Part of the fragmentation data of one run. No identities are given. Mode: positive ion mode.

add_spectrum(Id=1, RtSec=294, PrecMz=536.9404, mz=[461.1823, 443.1721, 263.1238, 479.1932, 462.1852, 129.0746, 226.1369, 405.1534, 70.0300, 120.0524, 169.1107, 136.0498, 534.3810, 84.0485, 444.1746, 264.1293, 326.1607, 389.1759, 197.1091, 480.1949, 463.1857, 166.0629], abundance=[9999, 5170, 2834, 1986, 1915, 1246, 1241, 1106, 922, 915, 900, 868, 860, 822, 760, 699, 622, 580, 549, 540, 527, 492])

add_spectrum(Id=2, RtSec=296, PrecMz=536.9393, mz=[461.1827, 263.1231, 443.1723, 129.0753, 169.1116, 479.1943, 462.1852, 70.0296, 226.1379, 84.0483, 326.1575, 136.0502, 197.1078, 444.1769, 120.0537, 534.3736, 217.1146, 264.1283, 245.1140, 240.1180, 166.0628, 405.1540], abundance=[9999, 4836, 4145, 2759, 2478, 1877, 1689, 1533, 1467, 1339, 1197, 1183, 1017, 961, 951, 906, 892, 867, 846, 832, 791, 655])

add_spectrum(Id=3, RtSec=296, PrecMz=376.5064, mz=[255.2169, 358.1851, 256.2197, 318.2289, 343.1602, 129.0745, 223.0295, 130.9763, 148.9873, 110.0425, 374.3230, 211.0595, 374.1978, 120.0525, 166.9987, 86.0625, 333.1741, 70.0310, 319.1271, 269.2331, 344.1652, 112.9625], abundance=[9999, 2328, 2207, 2065, 1268, 1193, 1168, 1114, 1080, 872, 809, 676, 663, 651, 622, 592, 572, 500, 463, 455, 446, 430])

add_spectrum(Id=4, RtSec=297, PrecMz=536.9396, mz=[263.1241, 129.0748, 461.1819, 70.0295, 197.1089, 136.0489, 226.1387, 181.0757, 534.3730, 169.1087, 443.1703, 110.0421, 264.1273, 217.1181, 535.3060, 251.0545, 326.1577, 389.1790, 371.1626, 245.1109, 462.1834, 181.1140], abundance=[9999, 4030, 3886, 2378, 2065, 2042, 2013, 1903, 1787, 1699, 1595, 1490, 1473, 1450, 1294, 1271, 1235, 1218, 1119, 1114, 1067, 998])

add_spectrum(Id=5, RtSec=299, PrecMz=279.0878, mz=[167.0627, 178.0556, 195.0595, 223.0576, 177.0472, 165.0468, 179.0640, 152.0379, 205.0523, 168.0664, 166.0541, 194.0523, 181.0441, 153.0440, 105.0035, 176.0409, 196.0642, 130.9759, 224.0598, 142.0388, 105.0416, 180.0672], abundance=[9999, 4868, 4711, 2378, 2350, 2229, 2180, 1920, 1677, 1555, 1321, 1221, 773, 679, 663, 601, 496, 486, 358, 296, 277, 268])

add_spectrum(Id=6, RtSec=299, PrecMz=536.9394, mz=[263.1243, 251.0552, 169.1112, 279.0873, 84.0479, 197.1077, 129.0764, 211.1226, 389.1766, 226.1382, 223.0548, 264.1284, 475.1992, 534.3783, 136.0496, 326.1583, 461.1839, 70.0294, 120.0546, 371.1578, 217.1152, 215.1046], abundance=[9999, 6025, 4301, 4255, 3674, 3462, 3310, 3181, 3000, 2986, 2932, 2805, 2712, 2697, 2622, 2585, 2389, 2313, 2259, 2252, 2176, 1942])

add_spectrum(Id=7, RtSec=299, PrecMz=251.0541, mz=[178.0560, 167.0629, 165.0475, 179.0621, 152.0363, 177.0476, 130.9754, 195.0591, 166.0541, 148.9878, 168.0662, 153.0403, 205.0490, 194.0520, 84.0473, 180.0674, 176.0381, 98.9446, 181.0410, 105.0033, 81.0348, 191.0058], abundance=[9999, 5590, 4191, 3818, 3654, 3195, 3117, 2495, 2252, 1460, 1376, 1061, 1061, 878, 832, 832, 812, 792, 766, 734, 602, 583])

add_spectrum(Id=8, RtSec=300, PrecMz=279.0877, mz=[167.0623, 178.0556, 195.0595, 165.0473, 223.0582, 177.0488, 179.0624, 168.0663, 152.0370, 166.0527, 194.0519, 205.0522, 196.0632, 181.0434, 105.0040, 153.0440, 224.0612, 191.0650, 145.0028, 233.0428, 176.0406, 206.0542], abundance=[9999, 4570, 4455, 2438, 2357, 2232, 2073, 1545, 1348, 1308, 1165, 1104, 807, 656, 600, 496, 473, 407, 389, 348, 345, 303])

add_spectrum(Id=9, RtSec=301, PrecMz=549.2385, mz=[475.1995, 493.2106, 476.2015, 457.1877, 419.1718, 437.1832, 547.3579, 458.1923, 229.1384, 477.2019, 401.1580, 494.2151, 129.0747, 420.1757, 383.1486, 70.0294, 148.9886, 183.1271, 365.1355, 211.1280, 495.2115, 478.1977], abundance=[9999, 2751, 2744, 2192, 1876, 1338, 1330, 865, 763, 741, 721, 709, 511, 369, 361, 358, 350, 349, 345, 336, 327, 265])

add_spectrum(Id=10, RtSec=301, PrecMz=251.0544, mz=[178.0559, 167.0624, 165.0466, 152.0380, 177.0486, 179.0623, 195.0592, 130.9752, 105.0058, 166.0545, 153.0455, 194.0527, 176.0418, 133.0393, 148.9880, 112.9612, 181.0433, 205.0513, 193.1030, 167.0017, 141.0429, 110.0436], abundance=[9999, 6298, 4526, 4004, 3769, 3474, 3281, 2929, 1650, 1554, 1382, 1210, 1197, 1128, 1128, 1094, 1073, 1011, 956, 763, 688, 674])

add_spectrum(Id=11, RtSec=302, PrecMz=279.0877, mz=[167.0631, 178.0562, 195.0602, 177.0479, 223.0573, 179.0622, 152.0388, 165.0459, 205.0503, 168.0671, 166.0517, 196.0621, 194.0535, 181.0416, 95.0548, 180.0682, 117.0409, 142.0413, 105.0390, 176.0400, 91.0247, 130.9737], abundance=[9999, 6342, 5649, 4531, 2903, 2746, 2499, 2326, 2199, 1633, 1543, 1492, 1371, 1345, 1067, 784, 763, 754, 698, 693, 617, 582])

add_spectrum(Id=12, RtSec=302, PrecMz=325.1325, mz=[167.0627, 195.0599, 223.0572, 205.0464, 179.0628, 178.0560, 233.0419, 177.0478, 168.0662, 196.0643, 165.0479, 194.0522, 224.0597, 206.0492, 152.0381, 251.0902, 105.0048, 181.0441, 180.0661, 166.0531, 251.0542, 145.0037], abundance=[9999, 8476, 5864, 4919, 4804, 4614, 1997, 1572, 1566, 1482, 1449, 1394, 1045, 965, 876, 633, 623, 611, 604, 548, 502, 478])

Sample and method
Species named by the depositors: Skin microbe isolates
MS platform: impact HD
Preparation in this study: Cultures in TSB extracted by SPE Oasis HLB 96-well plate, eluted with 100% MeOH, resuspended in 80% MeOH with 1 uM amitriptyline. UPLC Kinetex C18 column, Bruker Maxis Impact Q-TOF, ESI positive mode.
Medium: TSB
Material: culture extract of skin isolate
Extract: SPE HLB, 100% MeOH elution
Setting: human skin isolate
Data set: Human Skin Microbiome Isolates
Tags: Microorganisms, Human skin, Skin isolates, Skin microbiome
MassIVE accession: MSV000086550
